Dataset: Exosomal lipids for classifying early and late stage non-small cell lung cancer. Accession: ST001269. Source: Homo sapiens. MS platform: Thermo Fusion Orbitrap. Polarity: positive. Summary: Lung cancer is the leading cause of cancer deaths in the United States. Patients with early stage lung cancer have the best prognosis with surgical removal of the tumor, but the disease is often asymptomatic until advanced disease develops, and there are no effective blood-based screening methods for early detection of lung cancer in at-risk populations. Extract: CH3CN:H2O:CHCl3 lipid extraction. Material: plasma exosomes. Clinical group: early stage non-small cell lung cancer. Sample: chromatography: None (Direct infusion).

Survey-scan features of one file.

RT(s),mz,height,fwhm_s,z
80,462.147,7.9e5,334,-
80,536.165,4.2e5,334,-
80,445.120,4.2e5,334,-
80,758.222,2.2e5,216,-
80,785.653,9.1e4,167,-
85,441.788,1.2e5,172,-
85,805.555,1.0e5,178,-
90,524.371,2.0e5,210,-
90,854.808,9.3e4,43,-
90,352.160,6.6e4,54,-
96,685.415,1.3e5,70,-
96,266.173,7.9e4,274,-
96,512.504,7.5e4,65,-
101,761.588,2.1e6,81,1
101,810.601,1.5e6,81,-
101,279.093,5.7e5,216,-
101,829.799,4.5e5,210,-
101,780.552,3.7e5,210,1
101,664.603,3.5e5,216,-
101,522.355,2.5e5,216,-
101,804.551,2.3e5,210,-
101,836.616,1.6e5,216,-
101,518.320,1.0e5,199,-
101,388.394,8.9e4,167,-
101,689.606,7.1e4,38,-
107,193.143,3.7e5,345,-
107,834.601,2.2e5,216,-
112,440.410,1.1e5,183,-
112,685.203,7.3e4,145,-
117,758.569,7.9e6,216,1
117,760.585,5.4e6,216,1
117,782.569,3.9e6,216,1
117,786.601,3.1e6,216,1
117,753.613,2.4e6,216,1
117,784.585,2.0e6,216,1
117,810.601,1.7e6,38,-
117,496.340,9.3e5,216,-
117,850.786,9.2e5,135,-
117,876.801,8.9e5,75,-
117,806.570,6.6e5,210,-
